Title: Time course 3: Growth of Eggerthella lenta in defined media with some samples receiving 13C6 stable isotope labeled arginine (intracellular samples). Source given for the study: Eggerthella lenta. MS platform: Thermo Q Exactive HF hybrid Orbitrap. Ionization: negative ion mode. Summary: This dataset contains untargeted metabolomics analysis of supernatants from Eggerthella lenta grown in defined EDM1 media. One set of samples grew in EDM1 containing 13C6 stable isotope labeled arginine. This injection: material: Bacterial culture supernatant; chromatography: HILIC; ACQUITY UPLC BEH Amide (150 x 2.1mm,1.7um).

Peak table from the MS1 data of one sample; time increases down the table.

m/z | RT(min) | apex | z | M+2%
116.9210 | 9.70 | 2.8e5 | - | -
101.9338 | 9.70 | 1.1e5 | - | -
61.9883 | 9.74 | 9.1e5 | - | -
130.0510 | 9.74 | 1.7e5 | - | -
91.0038 | 9.80 | 2.6e6 | - | -
61.9883 | 9.80 | 8.8e5 | - | -
89.0245 | 9.80 | 2.1e5 | - | -
129.9758 | 9.80 | 1.6e5 | - | -
130.0510 | 9.80 | 1.6e5 | - | -
111.0200 | 9.80 | 1.4e5 | - | -
146.9387 | 9.82 | 1.5e5 | - | -
113.9263 | 9.82 | 1.5e5 | - | -
61.9883 | 9.83 | 8.4e5 | - | -
117.9191 | 9.87 | 8.1e4 | - | -
130.0510 | 9.89 | 1.7e5 | - | -
98.0248 | 9.89 | 1.0e5 | - | -
130.0874 | 9.91 | 2.5e5 | - | -
134.8950 | 9.95 | 2.2e5 | - | -
96.9602 | 9.96 | 1.1e6 | - | -
216.9095 | 9.96 | 1.1e5 | - | -
255.8223 | 9.96 | 1.1e5 | - | -
257.8194 | 9.96 | 1.1e5 | - | -
196.8853 | 9.96 | 8.9e4 | - | -
160.9356 | 9.96 | 8.9e4 | - | -
115.9208 | 9.97 | 2.7e6 | - | -
116.9286 | 9.97 | 1.4e6 | - | -
61.9883 | 9.97 | 8.8e5 | - | -
99.9259 | 9.97 | 2.6e5 | - | -
89.0245 | 9.97 | 2.4e5 | - | -
243.8994 | 9.97 | 1.5e5 | - | -
114.9341 | 9.97 | 7.4e4 | - | -
91.0037 | 9.98 | 2.5e6 | - | -
61.9883 | 9.99 | 8.6e5 | - | -
116.9210 | 10.02 | 3.1e5 | - | -
130.0873 | 10.02 | 2.2e5 | - | -
96.9603 | 10.08 | 2.9e5 | - | -
130.0874 | 10.08 | 2.5e5 | - | -
158.9786 | 10.08 | 2.2e5 | - | -
89.0245 | 10.14 | 2.6e5 | - | -
134.8947 | 10.14 | 2.2e5 | - | -
118.0510 | 10.14 | 1.9e5 | - | -
130.0510 | 10.14 | 1.6e5 | - | -
102.0197 | 10.14 | 1.4e5 | - | -
101.9338 | 10.14 | 1.2e5 | - | -
116.9210 | 10.15 | 3.0e5 | - | -
129.9758 | 10.15 | 1.4e5 | - | -
61.9883 | 10.16 | 8.7e5 | - | -
61.9883 | 10.24 | 8.5e5 | - | -
144.9235 | 10.26 | 1.1e6 | - | -
99.9259 | 10.26 | 2.8e5 | - | -
116.9210 | 10.26 | 2.7e5 | - | -
89.0245 | 10.26 | 2.5e5 | - | -
129.9758 | 10.26 | 1.5e5 | - | -
91.0037 | 10.28 | 2.5e6 | - | -
61.9883 | 10.28 | 8.9e5 | - | -
116.9209 | 10.33 | 2.0e5 | - | -
61.9883 | 10.38 | 8.1e5 | - | -
130.0509 | 10.38 | 1.7e5 | - | -
130.0874 | 10.39 | 2.6e5 | - | -
61.9883 | 10.40 | 8.5e5 | - | -
129.9363 | 10.41 | 1.1e5 | - | -
91.0037 | 10.49 | 2.5e6 | - | -
129.9758 | 10.49 | 1.4e5 | - | -
173.9262 | 10.50 | 1.2e6 | - | -
99.9259 | 10.50 | 3.0e5 | - | -
130.0873 | 10.50 | 2.6e5 | - | -
163.8974 | 10.50 | 2.4e5 | - | -
116.9209 | 10.50 | 1.8e5 | - | -
242.9436 | 10.50 | 1.2e5 | - | -
98.0248 | 10.50 | 8.5e4 | - | -
61.9882 | 10.52 | 7.2e5 | - | -
174.9263 | 10.52 | 1.2e5 | 1 | -
304.9144 | 10.55 | 1.2e5 | - | -
129.9363 | 10.57 | 1.3e5 | - | -
129.9758 | 10.59 | 1.4e5 | - | -
320.8865 | 10.59 | 9.2e4 | - | -
191.9464 | 10.59 | 7.6e4 | - | -
130.0874 | 10.61 | 2.8e5 | - | -
99.9259 | 10.61 | 2.7e5 | - | -
229.8743 | 10.61 | 8.8e4 | - | -
96.9602 | 10.61 | 8.6e4 | - | -
91.0037 | 10.62 | 2.5e6 | - | -
174.9561 | 10.62 | 1.8e6 | 1 | 1
89.0245 | 10.62 | 3.1e5 | - | -
130.0510 | 10.62 | 1.7e5 | - | -
129.0558 | 10.62 | 1.1e5 | - | -
165.8944 | 10.62 | 7.7e4 | - | -
61.9883 | 10.64 | 7.8e5 | - | -
61.9883 | 10.79 | 6.5e5 | - | -
130.0509 | 10.80 | 1.4e5 | - | -
89.0246 | 10.83 | 3.0e5 | - | -
98.0248 | 10.85 | 8.4e4 | - | -
132.8679 | 10.88 | 1.4e5 | - | -
91.0037 | 10.89 | 2.6e6 | - | -
285.9087 | 10.98 | 8.1e4 | 1 | -
129.0558 | 11.05 | 1.2e5 | - | -
61.9883 | 11.07 | 8.1e5 | - | -
132.8679 | 11.13 | 2.0e5 | - | -
115.9208 | 11.15 | 4.9e5 | - | -
100.9337 | 11.19 | 1.4e5 | - | -
102.0199 | 11.20 | 7.9e4 | - | -
61.9883 | 11.22 | 8.5e5 | - | -
91.0037 | 11.23 | 2.4e6 | - | -
89.0245 | 11.27 | 3.9e5 | - | -
130.0510 | 11.27 | 1.5e5 | - | -
118.0510 | 11.27 | 1.5e5 | - | -
98.0248 | 11.27 | 8.3e4 | - | -
130.0874 | 11.28 | 2.6e5 | - | -
111.0200 | 11.28 | 1.7e5 | - | -
102.0197 | 11.28 | 1.1e5 | - | -
91.0037 | 11.29 | 2.4e6 | - | -
61.9883 | 11.32 | 9.4e5 | - | -
130.0510 | 11.35 | 1.6e5 | - | -
118.0510 | 11.35 | 1.5e5 | - | -
61.9883 | 11.36 | 9.2e5 | - | -
61.9883 | 11.39 | 8.9e5 | - | -
132.8679 | 11.40 | 3.3e5 | - | -
61.9883 | 11.49 | 8.0e5 | - | -
115.9208 | 11.49 | 2.3e5 | - | -
61.9883 | 11.50 | 7.9e5 | - | -
61.9883 | 11.57 | 9.2e5 | - | -
132.8679 | 11.57 | 4.0e5 | - | -
130.0510 | 11.58 | 1.6e5 | - | -
91.0037 | 11.59 | 2.3e6 | - | -
129.0558 | 11.59 | 1.5e5 | - | -
91.0037 | 11.66 | 2.4e6 | - | -
130.0510 | 11.66 | 1.6e5 | - | -
118.0510 | 11.66 | 1.4e5 | - | -
61.9883 | 11.74 | 9.8e5 | - | -
89.0245 | 11.74 | 4.8e5 | - | -
178.9779 | 11.75 | 6.9e5 | - | -
206.9728 | 11.75 | 6.7e5 | 1 | -
180.9735 | 11.75 | 3.8e5 | 1 | -
115.9208 | 11.75 | 2.4e5 | - | -
132.8679 | 11.76 | 4.0e5 | - | -
61.9883 | 11.83 | 9.8e5 | - | -
115.9207 | 11.83 | 2.5e5 | - | -
130.0510 | 11.83 | 1.7e5 | - | -
129.9758 | 11.91 | 1.5e5 | - | -
130.0874 | 11.92 | 2.9e5 | - | -
129.0558 | 11.92 | 1.5e5 | - | -
61.9883 | 11.96 | 1.1e6 | - | -
132.8679 | 11.96 | 3.4e5 | - | -
91.0037 | 11.97 | 2.4e6 | - | -
61.9883 | 11.98 | 9.4e5 | - | -
